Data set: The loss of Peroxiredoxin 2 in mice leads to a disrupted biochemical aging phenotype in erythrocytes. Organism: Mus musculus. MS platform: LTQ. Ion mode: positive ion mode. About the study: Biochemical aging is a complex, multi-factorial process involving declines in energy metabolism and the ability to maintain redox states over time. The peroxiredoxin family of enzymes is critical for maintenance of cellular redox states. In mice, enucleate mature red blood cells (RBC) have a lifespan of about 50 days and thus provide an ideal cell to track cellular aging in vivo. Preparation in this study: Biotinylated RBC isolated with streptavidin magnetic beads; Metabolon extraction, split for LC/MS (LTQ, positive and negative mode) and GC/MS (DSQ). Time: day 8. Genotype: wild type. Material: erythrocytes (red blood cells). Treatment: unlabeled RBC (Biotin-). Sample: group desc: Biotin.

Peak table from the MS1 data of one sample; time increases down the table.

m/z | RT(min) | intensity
255.0 | 4.19 | 3.8e4
405.5 | 4.19 | 2.6e4
643.6 | 4.19 | 1.5e4
404.2 | 4.19 | 1.5e4
605.8 | 4.19 | 1.4e4
453.3 | 4.20 | 1.2e4
411.6 | 4.20 | 4.9e4
390.2 | 4.20 | 2.8e4
315.2 | 4.20 | 1.8e4
427.2 | 4.20 | 1.6e4
242.1 | 4.21 | 2.6e4
392.2 | 4.21 | 2.4e4
389.2 | 4.21 | 2.2e4
295.0 | 4.21 | 1.4e4
333.3 | 4.21 | 1.1e4
413.2 | 4.21 | 1.4e4
377.1 | 4.23 | 1.4e4
590.4 | 4.23 | 1.4e4
478.3 | 4.23 | 1.3e4
449.8 | 4.23 | 1.1e4
620.2 | 4.23 | 1.1e4
650.2 | 4.23 | 1.8e4
375.1 | 4.23 | 1.4e4
594.1 | 4.23 | 1.2e4
423.8 | 4.23 | 1.0e4
538.6 | 4.23 | 1.0e4
670.5 | 4.24 | 2.9e4
403.3 | 4.24 | 1.4e4
468.7 | 4.24 | 1.2e4
520.2 | 4.24 | 1.2e4
412.1 | 4.25 | 2.3e4
312.2 | 4.25 | 1.6e4
393.2 | 4.26 | 1.9e4
489.5 | 4.26 | 1.2e4
355.2 | 4.27 | 3.3e4
688.5 | 4.27 | 1.8e4
469.3 | 4.27 | 1.1e4
357.2 | 4.27 | 1.1e4
291.1 | 4.27 | 1.0e4
946.4 | 4.28 | 1.1e4
157.2 | 4.28 | 4.6e4
390.3 | 4.28 | 2.6e4
296.3 | 4.28 | 1.4e4
413.5 | 4.28 | 1.2e4
275.3 | 4.28 | 1.2e4
410.6 | 4.29 | 3.8e4
372.1 | 4.29 | 3.2e4
264.1 | 4.29 | 2.3e4
494.3 | 4.29 | 1.9e4
373.3 | 4.29 | 1.5e4
154.2 | 4.29 | 1.4e4
493.5 | 4.29 | 1.2e4
389.2 | 4.29 | 1.2e4
521.0 | 4.29 | 1.1e4
522.2 | 4.29 | 1.0e4
369.3 | 4.30 | 1.5e4
498.4 | 4.30 | 1.0e4
331.1 | 4.31 | 2.0e4
508.4 | 4.31 | 1.8e4
375.2 | 4.31 | 1.4e4
326.3 | 4.31 | 1.3e4
513.1 | 4.31 | 1.1e4
312.4 | 4.32 | 1.4e4
805.9 | 4.32 | 1.4e4
510.0 | 4.32 | 1.2e4
305.2 | 4.33 | 1.1e4
510.4 | 4.33 | 1.0e4
812.2 | 4.33 | 1.7e4
523.0 | 4.34 | 2.1e4
517.3 | 4.34 | 1.4e4
524.8 | 4.34 | 1.2e4
348.2 | 4.34 | 1.0e4
518.3 | 4.34 | 9.7e3
117.2 | 4.35 | 2.0e4
362.0 | 4.35 | 1.3e4
337.0 | 4.36 | 1.5e4
825.9 | 4.37 | 1.6e4
126.2 | 4.37 | 1.4e4
826.7 | 4.37 | 1.4e4
411.8 | 4.37 | 4.3e4
409.9 | 4.37 | 1.8e4
448.3 | 4.37 | 1.8e4
144.2 | 4.37 | 1.5e4
344.2 | 4.37 | 1.3e4
411.2 | 4.38 | 7.0e4
552.7 | 4.38 | 2.5e4
413.1 | 4.38 | 2.2e4
530.2 | 4.38 | 1.1e4
810.4 | 4.39 | 2.2e4
556.0 | 4.39 | 1.2e4
406.4 | 4.39 | 1.0e4
604.2 | 4.39 | 1.4e4
664.3 | 4.39 | 1.3e4
568.7 | 4.39 | 1.0e4
341.2 | 4.40 | 9.8e3
618.2 | 4.42 | 2.6e4
581.9 | 4.42 | 2.5e4
570.3 | 4.42 | 1.1e4
586.5 | 4.42 | 1.1e4
382.1 | 4.42 | 5.1e4
410.7 | 4.42 | 3.5e4
387.3 | 4.42 | 3.2e4
281.1 | 4.42 | 3.0e4
346.2 | 4.42 | 1.9e4
343.2 | 4.42 | 1.7e4
339.2 | 4.42 | 1.6e4
576.1 | 4.42 | 1.2e4
365.1 | 4.42 | 1.1e4
453.2 | 4.42 | 1.1e4
485.3 | 4.42 | 9.7e3
338.1 | 4.43 | 2.9e4
412.5 | 4.43 | 2.3e4
596.4 | 4.43 | 1.1e4
592.1 | 4.43 | 9.7e3
155.1 | 4.44 | 3.4e4
119.1 | 4.44 | 2.0e4
596.9 | 4.44 | 1.7e4
231.0 | 4.44 | 5.6e4
328.2 | 4.44 | 1.9e4
611.3 | 4.44 | 1.4e4
337.1 | 4.44 | 1.1e4
482.2 | 4.44 | 1.0e4
322.2 | 4.45 | 1.2e4
483.0 | 4.45 | 1.0e4
514.0 | 4.45 | 1.0e4
426.2 | 4.46 | 7.7e4
431.3 | 4.46 | 3.9e4
504.1 | 4.46 | 1.6e4
425.3 | 4.46 | 1.2e4
456.2 | 4.46 | 2.2e4
832.3 | 4.46 | 1.5e4
625.4 | 4.46 | 1.2e4
125.2 | 4.46 | 1.1e4
358.4 | 4.46 | 1.0e4
347.1 | 4.47 | 4.1e4
352.2 | 4.47 | 1.3e4
626.2 | 4.47 | 1.2e4
630.5 | 4.47 | 9.7e3
353.2 | 4.48 | 1.1e4
220.1 | 4.49 | 3.7e4
192.1 | 4.49 | 2.9e4
470.1 | 4.49 | 2.9e4
225.1 | 4.49 | 2.7e4
345.3 | 4.49 | 1.4e4
291.1 | 4.49 | 1.1e4
116.2 | 4.50 | 2.8e4
475.3 | 4.50 | 2.5e4
409.2 | 4.50 | 2.5e4
655.2 | 4.50 | 1.7e4
252.2 | 4.50 | 1.7e4
388.3 | 4.50 | 1.1e4
230.1 | 4.51 | 3.4e4
441.3 | 4.51 | 1.4e4
386.3 | 4.51 | 1.0e4
503.6 | 4.51 | 1.0e4
411.7 | 4.52 | 5.6e4
174.2 | 4.52 | 5.3e4
811.0 | 4.52 | 5.1e4
433.4 | 4.52 | 3.2e4
519.3 | 4.52 | 3.0e4
453.4 | 4.52 | 2.6e4
132.2 | 4.52 | 2.5e4
447.2 | 4.52 | 2.2e4
249.2 | 4.52 | 1.9e4
375.4 | 4.52 | 1.9e4
296.1 | 4.52 | 1.9e4
403.4 | 4.52 | 1.7e4
140.2 | 4.52 | 1.7e4
524.0 | 4.52 | 1.6e4
517.9 | 4.52 | 1.6e4
405.3 | 4.52 | 1.5e4
806.4 | 4.52 | 1.5e4
432.4 | 4.52 | 1.5e4
491.2 | 4.52 | 1.5e4
495.1 | 4.52 | 1.5e4
319.2 | 4.52 | 1.4e4
664.4 | 4.52 | 1.3e4
496.0 | 4.52 | 1.3e4
687.9 | 4.52 | 1.2e4
480.6 | 4.52 | 1.2e4
461.2 | 4.52 | 1.2e4
449.4 | 4.52 | 1.2e4
322.1 | 4.52 | 1.1e4
462.1 | 4.52 | 9.8e3
385.3 | 4.53 | 2.0e4
684.5 | 4.53 | 1.3e4
399.3 | 4.53 | 3.2e4
290.1 | 4.53 | 2.4e4
115.2 | 4.53 | 2.0e4
377.1 | 4.53 | 1.9e4
291.2 | 4.53 | 1.7e4
292.2 | 4.53 | 1.3e4
699.3 | 4.53 | 9.9e3
214.1 | 4.54 | 3.8e4
236.1 | 4.54 | 3.1e4
390.5 | 4.54 | 2.1e4
312.2 | 4.54 | 1.4e4
528.6 | 4.54 | 1.4e4
810.3 | 4.55 | 2.3e4
413.2 | 4.56 | 1.7e4
